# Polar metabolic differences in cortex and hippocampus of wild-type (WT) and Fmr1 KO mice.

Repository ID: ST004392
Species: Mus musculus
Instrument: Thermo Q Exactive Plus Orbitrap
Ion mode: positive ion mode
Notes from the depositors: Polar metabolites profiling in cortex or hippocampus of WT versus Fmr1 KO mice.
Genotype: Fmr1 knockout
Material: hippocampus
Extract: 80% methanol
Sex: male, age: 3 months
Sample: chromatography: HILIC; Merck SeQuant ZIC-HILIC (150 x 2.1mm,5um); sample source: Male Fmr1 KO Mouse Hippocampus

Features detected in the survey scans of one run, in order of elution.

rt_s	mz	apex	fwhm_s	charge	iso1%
149	214.091	4.3e5	43	-	-
149	326.378	3.4e5	56	-	-
149	232.190	2.1e5	101	-	-
149	122.081	1.8e5	40	-	-
149	172.097	1.8e5	49	-	-
149	879.819	1.6e5	42	-	-
149	174.058	1.1e5	32	-	-
149	225.131	1.0e5	40	-	-
149	237.196	6.9e4	17	-	-
149	171.101	6.7e4	13	-	-
150	146.980	1.1e6	6	-	-
152	115.087	1.3e5	19	-	-
152	102.128	8.4e4	32	-	-
152	169.097	7.8e4	16	-	-
153	192.069	3.4e5	43	-	-
153	174.022	2.6e5	26	-	-
153	910.988	7.2e4	19	-	-
153	146.063	6.5e4	20	-	-
153	279.101	6.0e4	9	-	-
155	416.373	9.7e4	29	-	-
155	132.066	9.5e4	20	-	-
156	89.060	4.9e5	39	-	-
156	243.087	2.7e5	28	-	-
156	150.058	1.5e5	39	-	-
156	255.065	1.2e5	22	-	-
156	880.828	1.1e5	29	-	-
156	708.511	8.7e4	26	-	-
156	210.196	7.6e4	23	-	-
157	168.123	2.6e5	28	-	-
157	143.081	2.2e5	26	-	-
157	202.107	2.2e5	53	-	-
157	193.134	1.1e5	48	-	-
157	212.084	6.9e4	28	-	-
157	140.071	6.5e4	17	-	-
159	146.081	1.2e5	26	-	-
159	125.071	1.0e5	35	-	-
159	918.484	9.8e4	23	-	-
159	172.169	7.9e4	20	-	-
160	212.091	1.3e5	38	-	-
160	294.145	8.5e4	17	-	-
160	276.109	6.1e4	15	-	-
162	104.107	6.5e5	10	-	-
162	270.315	5.7e5	75	-	-
162	103.956	5.0e5	9	-	-
162	105.954	3.0e5	9	-	-
162	172.112	2.6e5	6	-	-
162	145.985	2.5e5	6	-	-
162	90.092	2.4e5	7	-	-
162	278.038	2.0e5	7	-	-
162	130.032	1.9e5	49	-	-
162	148.042	1.4e5	16	-	-
162	300.092	1.3e5	16	-	-
162	110.060	1.2e5	40	-	-
162	250.051	1.2e5	19	-	-
162	73.077	1.2e5	14	-	-
162	141.139	1.2e5	35	-	-
162	327.381	9.9e4	40	-	-
162	267.134	9.4e4	26	-	-
162	122.060	8.4e4	7	-	-
162	129.066	7.4e4	10	-	-
162	214.071	6.4e4	13	-	-
162	98.097	6.2e4	20	-	-
162	133.032	5.5e4	7	-	-
163	528.514	7.3e5	6	1	35
163	558.560	6.8e5	6	1	44
163	354.409	6.7e5	75	-	-
163	279.093	4.9e5	9	-	-
163	183.185	3.6e5	9	-	-
163	262.253	3.4e5	6	-	-
163	243.185	3.4e5	6	-	-
163	159.113	3.2e5	82	-	-
163	449.348	2.9e5	12	-	-
163	576.571	2.7e5	10	1	32
163	152.071	2.2e5	29	-	-
163	254.247	2.2e5	7	-	-
163	546.524	2.0e5	13	-	-
163	213.138	1.9e5	9	-	-
163	292.300	1.8e5	12	-	-
163	872.644	1.8e5	12	-	-
163	94.065	1.6e5	13	-	-
163	260.237	1.5e5	6	-	-
163	143.118	1.1e5	17	-	-
163	313.175	1.1e5	43	-	-
163	70.066	9.2e4	40	-	-
163	196.060	9.0e4	14	-	-
163	286.176	9.0e4	16	-	-
163	277.118	8.8e4	20	-	-
163	186.149	8.4e4	16	-	-
163	150.055	8.3e4	19	-	-
163	99.092	8.2e4	25	-	-
163	431.167	7.8e4	28	-	-
163	182.190	7.5e4	10	-	-
163	131.082	7.3e4	19	-	-
163	167.034	6.6e4	14	-	-
163	651.534	5.7e4	22	-	-
165	918.985	1.0e5	22	-	-
165	237.164	9.3e4	28	-	-
165	114.055	8.8e4	26	-	-
165	192.138	7.2e4	26	-	-
166	243.097	1.2e5	24	-	-
166	179.034	7.6e4	9	-	-
168	550.548	9.9e4	12	-	-
168	282.315	9.1e4	26	-	-
168	286.338	7.8e4	20	-	-
169	131.118	1.6e5	39	-	-
169	984.554	6.0e4	6	-	-
170	299.100	3.8e5	27	-	-
170	123.067	3.4e5	7	-	-
170	259.190	1.7e5	56	-	-
170	89.071	8.4e4	32	-	-
172	229.118	1.1e5	27	-	-
172	383.217	9.3e4	36	-	-
172	220.133	7.9e4	10	-	-
175	123.011	4.7e5	11	-	-
175	212.100	1.5e5	10	-	-
175	269.211	1.0e5	45	-	-
176	123.068	8.6e5	14	-	-
178	92.037	5.4e5	9	-	-
178	89.079	1.0e5	48	-	-
179	316.102	2.6e5	13	-	-
179	117.055	2.0e5	19	-	-
179	213.123	1.9e5	99	-	-
179	81.034	1.7e5	30	-	-
179	529.517	1.4e5	9	-	-
179	761.586	1.4e5	10	-	-
179	81.045	1.2e5	46	-	-
180	312.362	6.2e5	89	1	35
180	108.045	2.4e5	21	-	-
180	112.076	1.3e5	36	-	-
182	123.011	7.6e5	14	-	-
182	79.022	4.3e5	16	-	-
182	176.092	1.0e5	11	-	-
183	86.097	1.0e6	6	-	-
183	123.048	1.0e6	24	-	-
183	104.107	9.2e5	10	-	-
183	185.111	8.7e5	7	-	-
183	79.042	4.3e5	26	-	-
183	78.034	4.2e5	16	-	-
183	297.154	4.0e5	16	-	-
183	119.090	2.5e5	94	-	-
183	785.500	2.0e5	26	-	-
183	388.341	1.6e5	79	-	-
185	119.060	1.0e6	24	-	-
185	154.050	4.3e5	24	-	-
186	235.119	5.3e5	24	-	-
186	167.093	4.0e5	24	-	-
186	271.318	1.8e5	27	-	-
188	130.086	7.0e5	34	-	-
188	607.336	3.1e5	26	1	61
188	355.412	2.2e5	62	-	-
188	120.066	2.0e5	11	-	-
188	304.211	1.8e5	26	-	-
188	904.588	1.7e5	52	-	-
188	164.082	1.4e5	20	-	-
189	123.047	7.5e5	16	-	-
189	314.180	4.3e5	14	-	-
189	105.045	3.9e5	20	-	-
189	326.207	2.9e5	94	-	-
189	177.066	1.6e5	24	-	-
190	123.043	8.2e5	19	-	-
190	190.107	3.6e5	58	-	-
190	95.061	2.7e5	26	-	-
190	150.058	1.6e5	13	-	-
192	174.112	1.8e5	9	-	-
192	192.138	1.4e5	50	-	-
192	330.202	1.4e5	37	-	-
192	152.107	1.4e5	24	-	-
193	104.107	8.3e5	6	-	-
193	454.155	1.4e5	46	-	-
193	300.192	1.2e5	26	-	-
193	338.341	1.2e5	37	-	-
195	170.092	1.1e6	23	-	-
195	144.065	7.5e5	72	-	-
195	110.072	2.9e5	24	-	-
195	133.061	1.3e5	27	-	-
195	838.548	1.2e5	29	-	-
195	144.138	1.0e5	36	-	-
196	256.300	8.4e5	63	1	21
196	170.117	5.5e5	36	-	-
196	161.092	4.3e5	27	-	-
196	188.092	4.2e5	29	-	-
196	148.097	3.9e5	29	-	-
196	357.213	2.8e5	30	-	-
196	204.069	2.4e5	60	-	-
196	207.185	1.8e5	34	-	-
196	890.653	9.2e4	46	-	-
196	247.107	9.0e4	12	-	-
198	104.071	1.0e6	45	-	-
198	205.064	8.2e5	29	-	-
198	86.060	4.1e5	105	-	-
198	203.139	3.4e5	43	-	-
198	344.181	2.4e5	60	-	-
198	193.108	2.4e5	29	-	-
198	188.128	2.0e5	81	-	-
198	125.071	1.9e5	45	-	-
198	120.066	1.6e5	13	-	-
198	333.147	1.5e5	29	-	-
198	446.195	9.1e4	17	-	-
198	97.065	9.0e4	35	-	-
198	231.123	8.5e4	12	-	-
